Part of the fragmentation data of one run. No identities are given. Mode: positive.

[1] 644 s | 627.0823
447.274 100
621.392 92
389.236 89
563.354 84
409.249 78
505.311 77
226.942 71
467.288 63
496.309 53
438.272 47

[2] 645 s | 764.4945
764.495 100
745.148 6
744.814 4
745.482 3
226.941 3
745.812 2
216.915 2
218.909 1
467.293 1
737.461 1

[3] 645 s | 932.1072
932.107 100
930.597 2
679.430 1
621.391 1
737.468 1
505.313 1

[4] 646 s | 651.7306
629.068 100
628.734 98
337.091 86
629.403 71
629.736 31
338.094 20
630.072 12
648.413 7
648.746 4

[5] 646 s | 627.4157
447.273 100
389.233 81
563.353 80
505.312 74
621.391 74
226.942 67
438.271 65
467.291 64
409.251 58
380.234 44

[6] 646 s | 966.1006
931.605 100
932.107 80
932.608 47
933.106 23
933.614 6

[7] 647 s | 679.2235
365.121 100
337.091 48
366.124 20
338.095 13

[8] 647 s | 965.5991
931.606 100
932.107 99
932.610 60
933.111 27
933.611 8

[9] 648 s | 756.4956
756.498 100
226.942 5
753.481 4
754.478 3
438.271 3
216.913 2
753.581 2
525.329 2
496.312 2
158.959 2

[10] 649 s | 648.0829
337.092 100
648.082 84
629.071 83
628.736 83
629.407 47
629.740 17
338.096 17
630.072 5

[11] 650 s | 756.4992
756.500 100
226.943 4
754.485 3
753.481 2
409.252 2
438.272 2
753.990 2
525.330 2
216.913 2
754.814 2

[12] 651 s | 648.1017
648.102 100
337.102 59
628.755 38
629.089 37
629.423 20
338.106 9
629.758 7

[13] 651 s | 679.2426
365.133 100
337.103 46
366.137 25
338.105 7

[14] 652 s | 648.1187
648.119 100
337.111 36
628.771 14
629.107 13
629.440 7
338.115 5
629.776 3

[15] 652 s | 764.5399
764.541 100
226.956 3
496.337 1
525.358 1
744.862 1
467.817 1
745.193 1
761.535 1
554.882 1
554.380 1

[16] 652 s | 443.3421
443.342 100
129.990 4
389.173 4
179.074 3
337.115 3
440.517 3
315.102 3
441.327 3
90.979 3
241.043 3

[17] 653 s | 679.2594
365.142 100
337.111 49
366.146 23
338.115 10
226.954 5

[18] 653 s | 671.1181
648.453 100
648.120 95
648.789 77
649.122 29
647.450 17
647.780 16
649.456 15
265.966 8
629.102 8
628.767 7

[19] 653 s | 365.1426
365.142 100
90.978 60
158.968 29
226.956 15
243.102 6
105.034 4
244.103 2

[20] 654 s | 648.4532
648.453 100
337.111 16
628.769 4
629.106 3
338.113 2
629.439 2
629.777 1

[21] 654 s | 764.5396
764.540 100
226.956 2
438.297 1
467.316 1
409.272 1
496.337 1
745.195 1
467.818 1
761.275 1
496.841 1

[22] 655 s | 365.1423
365.142 100
90.978 61
158.967 43
226.956 12
243.105 9
244.106 3
163.079 3

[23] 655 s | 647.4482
647.446 100
337.110 75
629.107 9
628.772 9
338.113 7
438.295 6
621.431 6
447.301 5
389.256 4
505.342 4

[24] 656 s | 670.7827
648.453 100
648.120 90
648.788 70
649.122 31
649.455 10
647.781 7
647.450 6
226.955 4

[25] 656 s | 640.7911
638.437 100
638.101 86
638.772 55
639.104 24
409.272 16
438.295 16
447.301 14
496.337 10
389.257 10
380.255 9

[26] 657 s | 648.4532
648.453 100
337.110 6
338.115 1

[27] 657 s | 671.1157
648.453 100
648.120 96
648.788 72
649.122 35
649.455 12
647.778 5
647.450 4

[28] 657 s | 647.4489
647.446 100
337.111 87
338.115 12
505.342 10
438.295 10
621.428 10
447.301 8
563.385 8
389.260 7
467.316 7

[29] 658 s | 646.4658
337.111 100
447.296 18
563.385 14
621.429 14
438.295 14
389.255 13
467.315 12
409.275 11
505.341 11
525.360 8

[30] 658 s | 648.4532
648.453 100
337.110 4
338.115 1

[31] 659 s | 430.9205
158.967 100
90.978 89
226.956 69
429.326 25
365.144 8
429.290 6
161.023 4

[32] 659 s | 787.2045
764.539 100
764.205 87
764.875 71
785.565 49
765.208 34
765.539 17
226.955 8
765.874 7
783.888 6
784.226 5

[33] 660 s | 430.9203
158.967 100
90.978 84
226.955 56
429.326 21
365.137 7
129.989 4
161.021 4

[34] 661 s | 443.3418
443.342 100
440.514 5
441.326 4
389.178 3
179.070 3
129.989 3
158.969 3
315.105 2
226.959 2
333.112 2

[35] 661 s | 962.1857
960.682 100
962.187 21

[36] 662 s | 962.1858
960.682 100
962.186 22

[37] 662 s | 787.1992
764.539 100
785.562 87
764.205 80
764.874 62
765.208 36
765.540 19
783.888 10
783.550 8
226.957 7
784.225 7

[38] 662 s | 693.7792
648.119 100
648.452 93
691.806 73
648.787 69
691.474 56
692.143 47
649.121 32
226.956 27
216.927 17
649.456 14

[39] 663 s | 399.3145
399.315 100
129.989 11
90.978 4
396.460 3
397.301 3
158.966 2
85.997 2
265.966 2

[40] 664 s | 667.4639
648.119 100
648.453 98
648.787 61
649.122 22
667.465 21
649.458 6

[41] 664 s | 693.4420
648.454 100
648.119 80
648.788 71
691.473 68
691.808 65
649.121 34
226.955 25
667.466 20
667.801 17
668.138 16

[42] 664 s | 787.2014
785.562 100
764.539 91
764.203 77
764.874 60
765.209 34
783.888 13
765.543 12
783.546 10
784.221 7
765.880 6

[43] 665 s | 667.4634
648.118 100
648.453 93
667.465 62
648.787 58
649.120 20
649.453 5
226.956 5

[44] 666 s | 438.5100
438.510 100
80.950 3

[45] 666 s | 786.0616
764.539 100
764.203 70
764.873 69
786.063 53
765.206 31
783.884 18
783.549 18
784.220 12
765.539 11
782.881 7

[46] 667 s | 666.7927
648.452 100
648.118 89
666.794 64
648.786 45
649.121 15
663.477 11
664.475 5
226.954 5

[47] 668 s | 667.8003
667.799 100
648.116 31
648.452 27
648.786 14
649.121 6
649.455 2
226.954 2
665.575 2
665.967 1
666.216 1

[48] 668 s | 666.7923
666.793 100
648.118 97
648.452 90
648.786 51
649.121 19
663.476 13
226.955 7
664.479 5

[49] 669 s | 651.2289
648.452 100
648.117 90
648.786 68
649.120 30
337.110 15
649.454 11

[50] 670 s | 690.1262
667.797 100
667.464 74
668.133 57
668.468 29
666.791 11
668.802 10
667.122 9
648.120 7
226.954 7

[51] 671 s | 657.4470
657.446 100
438.294 13
380.253 13
467.316 11
447.301 11
409.280 11
496.342 10
642.119 7
389.255 7
226.955 7

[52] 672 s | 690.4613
667.798 100
667.464 99
668.133 69
668.468 32
668.804 11
667.127 9
666.793 8
226.954 6

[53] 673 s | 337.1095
337.109 100
335.187 13
132.988 2

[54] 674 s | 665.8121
663.474 100
409.272 48
447.297 42
226.954 40
563.382 40
505.343 39
648.117 39
648.456 39
467.321 35
389.257 30

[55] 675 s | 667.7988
667.799 100
667.464 90
668.133 67
666.792 3
667.126 3
667.648 1
667.297 1

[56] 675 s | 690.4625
667.799 100
667.465 87
668.133 63
668.467 31
668.803 12

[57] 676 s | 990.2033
990.202 100
226.954 3
988.690 2
158.968 1
362.931 1
737.528 1
117.093 1
447.905 1
379.918 1
515.900 1

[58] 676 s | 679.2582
365.140 100
337.109 52
366.145 22
447.298 11
338.112 10
389.254 7
505.339 6
226.955 6
467.314 5
621.423 5

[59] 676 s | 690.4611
667.799 100
667.464 89
668.132 65
668.466 32
668.802 12

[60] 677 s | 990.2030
990.201 100
226.954 3
988.691 1
795.551 1
563.377 1
430.913 1
362.925 1
447.291 1
679.472 1

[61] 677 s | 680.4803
365.141 100
337.109 46
366.144 18
338.112 8
680.473 8
447.299 7
563.382 6
621.426 6
677.461 4
389.259 4

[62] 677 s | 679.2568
365.141 100
337.109 44
366.145 23
447.296 12
621.426 11
338.111 10
563.384 10
505.341 8
676.793 7
677.129 7

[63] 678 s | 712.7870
667.797 100
667.464 88
668.134 56
711.153 38
668.467 35
710.819 32
668.798 11
226.955 7
686.809 4

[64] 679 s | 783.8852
783.882 100
764.536 34
764.201 27
764.869 22
765.205 8
765.542 5
226.954 4
667.795 3
158.966 3
667.464 2

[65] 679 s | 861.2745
861.275 100
226.953 7
667.795 4
667.459 3
362.927 2
90.977 2
158.966 2
822.561 2
845.575 2
265.971 2

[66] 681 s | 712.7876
667.797 100
667.465 85
668.133 68
711.154 51
710.821 42
668.466 39
668.801 16
686.811 13
687.142 11
686.476 7

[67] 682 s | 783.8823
783.884 100
764.537 17
764.202 14
764.871 7
765.207 6
226.954 4
667.795 3
668.134 2
765.534 2
265.966 1

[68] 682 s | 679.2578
365.140 100
337.109 49
677.129 40
676.797 33
677.463 30
366.142 19
447.298 14
505.340 13
621.423 12
563.382 10

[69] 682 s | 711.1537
667.464 100
667.797 82
668.133 46
686.809 32
711.154 31
687.144 26
668.470 20
686.474 16
687.481 15
365.143 12

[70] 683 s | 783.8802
783.882 100
764.533 12
764.202 10
764.868 6
226.955 4
765.199 4
667.798 2
765.538 2
265.962 2
158.966 1

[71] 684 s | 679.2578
365.140 100
337.109 43
677.128 37
676.795 29
677.462 24
366.144 19
447.297 10
563.385 8
621.422 8
338.112 8

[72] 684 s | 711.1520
667.797 100
667.463 87
686.810 79
687.144 72
668.130 57
711.153 38
687.479 32
686.472 28
668.466 25
686.139 25

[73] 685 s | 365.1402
365.140 100
90.977 59
158.966 38
226.954 19
243.103 8
105.035 6
163.076 3

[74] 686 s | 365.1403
365.141 100
90.977 59
158.967 33
226.956 13
243.100 6
105.034 4
161.021 3
363.219 3

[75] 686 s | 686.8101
686.811 100
667.797 41
667.462 41
668.132 23
668.469 10
668.802 3

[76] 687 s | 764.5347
764.536 100
226.956 15
158.967 4
216.926 3
90.977 2
362.935 2
762.529 2
354.899 2
667.460 2
420.893 2

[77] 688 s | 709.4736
687.143 100
686.810 92
687.477 69
365.140 44
687.813 31
667.800 15
707.493 13
667.463 13
366.142 13
686.140 11

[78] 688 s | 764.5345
764.536 100
226.955 17
158.967 5
216.925 4
218.924 3
761.520 3
687.146 3
362.931 2
217.082 2
90.978 2

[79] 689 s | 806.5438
783.881 100
783.549 93
784.218 74
784.553 39
226.954 25
784.886 18
265.964 14
785.217 8
158.968 6
804.560 5

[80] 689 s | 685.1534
667.464 100
667.797 79
668.129 31
683.415 14
447.297 12
467.309 9
438.293 7
679.464 7
496.332 7
351.228 7

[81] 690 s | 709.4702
687.143 100
686.809 86
687.479 77
687.812 33
365.139 26
688.146 13
707.494 8
686.138 7
686.471 7
366.144 6

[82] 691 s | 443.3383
443.340 100
389.172 6
315.102 5
440.512 4
90.977 3
129.989 3
226.958 3
441.318 3
179.071 3

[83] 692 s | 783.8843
783.881 100
764.530 2
226.954 1
764.874 1
764.202 1
438.292 1
554.373 1
409.274 1
496.341 1
765.202 1

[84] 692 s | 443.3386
443.338 100
337.106 5
315.103 5
389.174 4
129.989 4
259.038 4
440.519 3
441.318 3
233.088 3

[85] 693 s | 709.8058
687.144 100
686.810 96
687.478 69
687.812 36
365.139 14
688.146 12
707.497 5

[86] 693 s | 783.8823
783.882 100
226.955 2
764.867 1
764.202 1
467.316 1
764.529 1
780.533 1
496.336 1

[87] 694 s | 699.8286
226.954 100
158.966 22
679.466 15
447.299 12
621.426 11
362.933 10
117.093 9
90.977 8
680.474 8
438.294 7

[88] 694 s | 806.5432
783.881 100
783.546 82
784.217 80
784.548 37
784.885 18
226.953 18
265.965 10
785.218 6
362.929 6
804.558 4

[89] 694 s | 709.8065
687.143 100
686.808 91
687.478 70
687.812 36
365.139 13
688.148 12
688.477 4
707.494 4

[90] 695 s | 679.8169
365.139 100
337.108 50
366.143 27
338.112 10
438.292 8
409.270 8
447.297 7
467.310 6
380.251 6
676.794 5

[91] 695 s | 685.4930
447.298 100
409.270 100
438.294 98
467.316 97
389.252 78
621.418 78
496.333 77
505.340 73
679.463 71
380.247 69

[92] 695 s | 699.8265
226.954 100
158.965 23
362.929 16
621.419 15
447.298 14
505.341 13
679.464 12
563.383 11
438.295 11
696.475 10

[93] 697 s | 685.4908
438.291 100
409.270 95
447.292 95
525.358 90
679.463 81
621.420 79
505.338 74
554.378 72
496.333 63
389.254 63

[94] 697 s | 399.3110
399.310 100
129.989 12
197.977 2
397.300 2
396.458 2

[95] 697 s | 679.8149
365.139 100
337.108 49
366.142 22
496.336 11
338.110 11
380.248 9
409.270 8
467.311 8
438.290 8
389.255 6

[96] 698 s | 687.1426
687.142 100
686.808 93
687.477 66
686.468 1
686.136 1

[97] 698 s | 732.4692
687.143 100
686.808 93
687.479 73
730.497 35
687.812 35
730.832 25
730.164 25
688.148 14
226.953 12
706.488 7

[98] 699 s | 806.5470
783.881 100
783.547 86
784.215 73
784.548 42
784.884 20
226.953 13
265.965 8
785.214 6
803.222 6
802.890 4

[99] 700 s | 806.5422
783.882 100
783.548 81
784.216 79
784.550 49
784.885 18
226.953 16
265.964 8
803.227 6
785.216 5
158.965 5

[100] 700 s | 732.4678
687.143 100
686.809 99
687.478 61
730.499 41
687.814 32
730.831 27
730.165 26
688.145 14
226.955 14
706.489 12

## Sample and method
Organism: Homo sapiens
Mass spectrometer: impact
Preparation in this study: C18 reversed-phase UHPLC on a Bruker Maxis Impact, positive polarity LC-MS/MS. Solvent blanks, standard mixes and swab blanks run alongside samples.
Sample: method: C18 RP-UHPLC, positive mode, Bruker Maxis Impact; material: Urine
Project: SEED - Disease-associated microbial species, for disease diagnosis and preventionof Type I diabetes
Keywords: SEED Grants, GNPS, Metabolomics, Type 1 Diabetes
